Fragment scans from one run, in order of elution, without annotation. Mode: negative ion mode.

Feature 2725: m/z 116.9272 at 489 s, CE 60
99.924	100
116.927	13
100.924	10

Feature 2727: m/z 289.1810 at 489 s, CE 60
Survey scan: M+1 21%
92.344	100
264.152	50
264.122	48
199.531	48
175.587	47
119.196	42
114.743	41
79.380	41
53.395	38

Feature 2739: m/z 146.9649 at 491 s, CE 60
61.987	100
87.924	4
58.957	2

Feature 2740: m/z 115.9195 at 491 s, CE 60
99.924	100
115.919	9
100.925	4

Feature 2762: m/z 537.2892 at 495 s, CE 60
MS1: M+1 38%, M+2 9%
96.959	100
78.957	11
79.956	8
369.278	8
521.230	7
210.870	7
202.961	6
106.848	6

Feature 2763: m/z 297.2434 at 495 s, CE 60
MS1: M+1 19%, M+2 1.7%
297.242	100
215.873	80
233.977	78
128.853	76
230.002	73
50.951	66

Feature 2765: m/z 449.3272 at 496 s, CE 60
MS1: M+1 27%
61.987	100
234.964	28
132.122	24
290.827	22

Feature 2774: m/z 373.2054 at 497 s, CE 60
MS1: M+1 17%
79.956	100
353.419	4
145.892	4
330.216	3
129.843	3

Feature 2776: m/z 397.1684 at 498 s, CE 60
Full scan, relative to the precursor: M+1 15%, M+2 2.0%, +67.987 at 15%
99.924	100
116.927	63
115.919	16
85.089	10
111.850	9
60.071	9
102.940	8
107.101	8

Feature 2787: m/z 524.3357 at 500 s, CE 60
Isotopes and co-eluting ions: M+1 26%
78.958	100
92.342	7
512.549	6
318.610	6
60.211	6
68.140	5
61.987	5
179.623	5
62.337	5
80.488	5
85.749	4

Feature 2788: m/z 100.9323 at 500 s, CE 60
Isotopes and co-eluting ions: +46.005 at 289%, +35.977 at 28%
99.924	100
100.924	9
100.932	6
100.960	4

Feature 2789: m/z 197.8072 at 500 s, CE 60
61.987	100
162.838	32
160.841	6
174.975	3
104.998	2
62.946	2
75.097	2

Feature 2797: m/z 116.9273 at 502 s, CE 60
99.924	100
116.927	13
100.924	11

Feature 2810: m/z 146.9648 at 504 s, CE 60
61.987	100
87.924	4

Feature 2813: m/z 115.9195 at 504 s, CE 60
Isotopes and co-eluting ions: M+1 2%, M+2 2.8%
99.924	100
115.919	10
100.924	4

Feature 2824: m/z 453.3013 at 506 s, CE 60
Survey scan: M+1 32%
133.822	100
219.797	93
146.827	89
231.947	86
124.123	85
125.110	81

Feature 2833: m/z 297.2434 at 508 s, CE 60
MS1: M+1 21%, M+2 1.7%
297.241	100
185.118	85
272.843	81
213.236	74
80.100	64
100.106	63

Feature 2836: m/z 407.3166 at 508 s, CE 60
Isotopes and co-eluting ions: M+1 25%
92.344	100
135.191	55
61.700	53
85.295	51
67.590	50
63.440	49
68.157	46
63.338	46
69.703	43

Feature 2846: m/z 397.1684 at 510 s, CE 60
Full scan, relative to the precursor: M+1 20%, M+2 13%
99.924	100
116.927	92
115.919	16
117.928	5
366.277	4

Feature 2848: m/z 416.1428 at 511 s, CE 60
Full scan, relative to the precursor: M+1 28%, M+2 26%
99.924	100
118.898	62
394.325	8
139.128	8
268.021	8
244.153	7
54.982	5

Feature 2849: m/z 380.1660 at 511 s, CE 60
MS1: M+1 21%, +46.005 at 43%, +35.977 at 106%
99.924	100
92.341	28
249.436	11
353.027	8
133.687	8
80.963	7
53.825	7
66.455	7
82.658	7
72.535	7
72.154	6
73.391	6
56.365	6
51.325	6
57.149	6

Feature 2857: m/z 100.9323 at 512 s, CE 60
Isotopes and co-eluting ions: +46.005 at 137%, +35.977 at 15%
100.932	100
83.929	13
91.050	10

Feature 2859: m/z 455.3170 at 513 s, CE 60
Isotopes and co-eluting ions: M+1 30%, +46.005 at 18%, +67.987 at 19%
92.341	100
107.685	24
96.990	22
92.347	21
71.517	21
239.715	20
184.884	20
64.688	20
149.502	18

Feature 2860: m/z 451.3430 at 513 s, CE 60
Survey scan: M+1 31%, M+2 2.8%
61.987	100
87.017	74
247.126	73
166.216	71
87.903	70
256.783	68
62.042	62

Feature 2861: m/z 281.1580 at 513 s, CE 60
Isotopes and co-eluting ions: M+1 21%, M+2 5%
92.345	100
92.340	96
116.441	76
62.372	73
55.045	65
52.268	65

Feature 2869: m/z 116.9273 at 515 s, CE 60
99.924	100
116.927	13
100.924	11

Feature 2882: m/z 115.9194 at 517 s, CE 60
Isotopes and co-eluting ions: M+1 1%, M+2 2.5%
99.924	100
115.919	10
100.924	4

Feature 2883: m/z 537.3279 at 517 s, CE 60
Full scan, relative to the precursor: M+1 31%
96.958	100
61.987	97
318.157	76
113.044	74
180.008	66
50.980	63

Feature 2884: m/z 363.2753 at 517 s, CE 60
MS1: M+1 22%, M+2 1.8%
96.959	100
79.956	33
95.951	7
356.705	4
305.189	3
61.890	3
64.952	3

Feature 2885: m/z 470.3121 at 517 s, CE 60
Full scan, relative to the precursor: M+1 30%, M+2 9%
61.987	100
84.946	4
319.214	4
308.194	4
118.839	4
111.973	4

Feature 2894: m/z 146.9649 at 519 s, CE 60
61.987	100
87.924	4

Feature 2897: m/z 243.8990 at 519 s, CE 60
61.987	100
99.924	5
92.344	3
89.925	2
107.550	2
68.399	2

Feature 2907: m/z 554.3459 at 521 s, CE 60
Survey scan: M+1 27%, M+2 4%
61.987	100
78.958	88
552.560	16
110.957	15
59.089	12

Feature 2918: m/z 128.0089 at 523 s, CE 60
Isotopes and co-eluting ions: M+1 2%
92.342	100
111.004	81
69.410	65
86.999	63
85.787	58
53.156	54

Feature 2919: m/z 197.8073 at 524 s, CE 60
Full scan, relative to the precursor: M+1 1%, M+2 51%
61.987	100
162.838	55
160.841	11
57.986	4

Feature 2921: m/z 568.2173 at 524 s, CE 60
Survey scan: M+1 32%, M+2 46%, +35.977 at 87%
125.872	100
157.861	31
267.755	27
294.907	25
172.914	24
436.344	23
240.247	22
90.057	19

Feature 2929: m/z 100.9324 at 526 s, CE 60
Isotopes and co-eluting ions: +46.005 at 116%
99.924	100
100.925	8
100.932	5
100.960	2

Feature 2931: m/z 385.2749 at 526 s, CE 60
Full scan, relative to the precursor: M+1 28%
135.044	100
297.028	66
122.036	66
345.678	54
344.991	51
133.135	50
258.827	50
113.918	49
113.123	48
86.937	47

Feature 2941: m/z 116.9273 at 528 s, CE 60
99.924	100
116.927	14
100.924	12

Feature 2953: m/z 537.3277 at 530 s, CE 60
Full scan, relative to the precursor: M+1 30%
95.951	100
79.956	51
537.329	28
61.987	26
96.959	26
58.962	19

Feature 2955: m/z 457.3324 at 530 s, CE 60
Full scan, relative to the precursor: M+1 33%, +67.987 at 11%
457.330	100
316.981	85
439.843	83
309.988	67

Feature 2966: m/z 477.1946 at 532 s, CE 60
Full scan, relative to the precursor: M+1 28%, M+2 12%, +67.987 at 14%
99.924	100
116.927	59
78.957	18
115.919	14
96.959	12
61.987	12

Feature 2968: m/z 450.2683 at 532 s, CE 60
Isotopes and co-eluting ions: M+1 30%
63.961	100
92.345	42
99.985	22
365.529	19
54.795	17
68.701	17
53.371	16
83.523	16
51.270	14
55.334	14

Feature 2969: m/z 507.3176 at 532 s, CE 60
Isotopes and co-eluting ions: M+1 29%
99.924	100
78.958	75
115.919	72
282.783	50
59.054	42

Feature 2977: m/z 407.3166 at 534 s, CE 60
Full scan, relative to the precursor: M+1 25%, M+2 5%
122.036	100
81.033	68
407.318	61
142.032	50
242.773	47
154.953	41
73.061	39

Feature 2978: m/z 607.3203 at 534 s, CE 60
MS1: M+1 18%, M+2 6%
61.987	100
331.751	3
156.979	3
405.846	3
73.013	2

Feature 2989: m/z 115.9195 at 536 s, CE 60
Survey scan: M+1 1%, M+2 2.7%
99.924	100
115.919	11
100.925	4

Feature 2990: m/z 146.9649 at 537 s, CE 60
61.987	100
87.924	4

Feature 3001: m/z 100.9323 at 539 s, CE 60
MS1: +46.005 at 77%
99.924	100
100.925	9
100.932	6
100.960	2

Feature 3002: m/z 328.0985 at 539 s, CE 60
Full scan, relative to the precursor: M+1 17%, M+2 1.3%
99.924	100
100.924	5
61.987	5
55.945	3
69.961	3

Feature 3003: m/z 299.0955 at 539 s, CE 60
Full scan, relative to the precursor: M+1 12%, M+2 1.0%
99.924	100
116.927	93
115.919	13
100.932	3
263.732	3
55.077	3
60.042	3

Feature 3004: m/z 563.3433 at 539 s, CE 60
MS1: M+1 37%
517.246	100
354.263	89
106.919	83
53.022	82
61.987	80

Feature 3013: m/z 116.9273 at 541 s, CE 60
99.924	100
100.924	14
116.927	13

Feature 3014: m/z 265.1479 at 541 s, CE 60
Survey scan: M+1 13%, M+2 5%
96.959	100
79.956	19
95.951	6

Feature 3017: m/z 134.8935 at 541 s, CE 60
99.924	100
134.893	37
100.925	12

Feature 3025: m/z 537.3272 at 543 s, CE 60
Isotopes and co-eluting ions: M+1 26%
95.951	100
79.956	57
96.959	56
80.964	20
438.188	15
262.313	15
181.130	15
162.092	13
53.939	13
301.784	13
268.282	13
428.457	13

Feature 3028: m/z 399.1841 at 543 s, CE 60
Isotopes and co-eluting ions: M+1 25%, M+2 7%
116.927	100
99.924	99
115.920	9
76.949	7
87.034	7
85.928	6
56.037	5

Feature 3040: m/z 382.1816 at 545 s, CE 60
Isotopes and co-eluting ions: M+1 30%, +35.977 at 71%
99.924	100
116.927	11
96.959	9
79.956	8
336.164	7
124.101	6
59.973	5
51.950	5

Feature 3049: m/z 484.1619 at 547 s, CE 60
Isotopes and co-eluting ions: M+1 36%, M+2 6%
116.928	100
99.924	77
61.987	54
115.919	50

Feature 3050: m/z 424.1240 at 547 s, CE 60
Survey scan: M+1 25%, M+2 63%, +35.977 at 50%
125.872	100
126.880	60
157.862	30
231.225	14
60.045	12

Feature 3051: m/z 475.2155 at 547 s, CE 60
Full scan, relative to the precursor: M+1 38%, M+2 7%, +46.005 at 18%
116.927	100
99.924	84
115.919	13
100.932	6
100.925	3
78.957	2
117.927	2
96.959	2
61.987	2

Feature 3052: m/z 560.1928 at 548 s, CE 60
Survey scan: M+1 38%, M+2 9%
116.927	100
99.924	80
115.919	19
61.987	17
319.038	5
301.979	4
384.044	4
109.088	4

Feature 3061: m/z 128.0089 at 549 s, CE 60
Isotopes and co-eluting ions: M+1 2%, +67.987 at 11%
92.341	100
109.206	49
68.518	46
90.655	46
61.619	42
60.294	40
59.701	38
59.992	38
56.694	36

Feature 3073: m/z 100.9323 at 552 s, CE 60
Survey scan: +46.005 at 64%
99.924	100
100.925	9
100.932	5
100.959	2

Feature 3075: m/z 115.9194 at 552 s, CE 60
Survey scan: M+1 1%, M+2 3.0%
99.924	100
115.919	11
100.925	4

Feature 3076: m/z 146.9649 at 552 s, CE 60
61.987	100
87.924	2

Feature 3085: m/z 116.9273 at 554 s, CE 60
99.924	100
116.927	14
100.925	12

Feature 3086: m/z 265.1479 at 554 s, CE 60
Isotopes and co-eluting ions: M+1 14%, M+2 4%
96.959	100
79.956	17
95.951	5

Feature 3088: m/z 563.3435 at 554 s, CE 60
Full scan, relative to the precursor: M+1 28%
521.218	100
486.531	89
298.819	74
202.887	70
102.133	65

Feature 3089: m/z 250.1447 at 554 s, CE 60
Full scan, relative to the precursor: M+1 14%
73.648	100
92.343	99
201.434	96
58.451	96
51.325	92
59.916	89
79.505	87
84.127	81

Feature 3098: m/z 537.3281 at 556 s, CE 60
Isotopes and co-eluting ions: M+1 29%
96.959	100
99.924	76
368.826	75
422.862	74
309.161	71
435.652	70
76.886	68
94.082	63
57.985	60
178.022	57

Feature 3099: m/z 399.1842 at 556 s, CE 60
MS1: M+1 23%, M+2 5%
116.927	100
99.924	96
115.919	22
100.932	9
100.924	6
117.927	6

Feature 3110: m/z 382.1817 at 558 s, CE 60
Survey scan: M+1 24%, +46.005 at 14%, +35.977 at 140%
99.924	100
96.959	4
115.919	4
100.924	3
116.927	3
277.708	3

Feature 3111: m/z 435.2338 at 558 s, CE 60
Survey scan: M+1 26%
92.345	100
116.927	58
177.124	40
99.925	39
85.862	33
89.210	32
82.775	30
59.382	26

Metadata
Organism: Rattus norvegicus
Acquired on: Thermo Q Exactive Orbitrap
This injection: time: 2 weeks; treatment: Rhododendron molle extract; health: CCl4-induced liver fibrosis; dose: 0.07875 g/kg body weight; material: feces; concentration: 0.07875g/kg (body weight)
Project: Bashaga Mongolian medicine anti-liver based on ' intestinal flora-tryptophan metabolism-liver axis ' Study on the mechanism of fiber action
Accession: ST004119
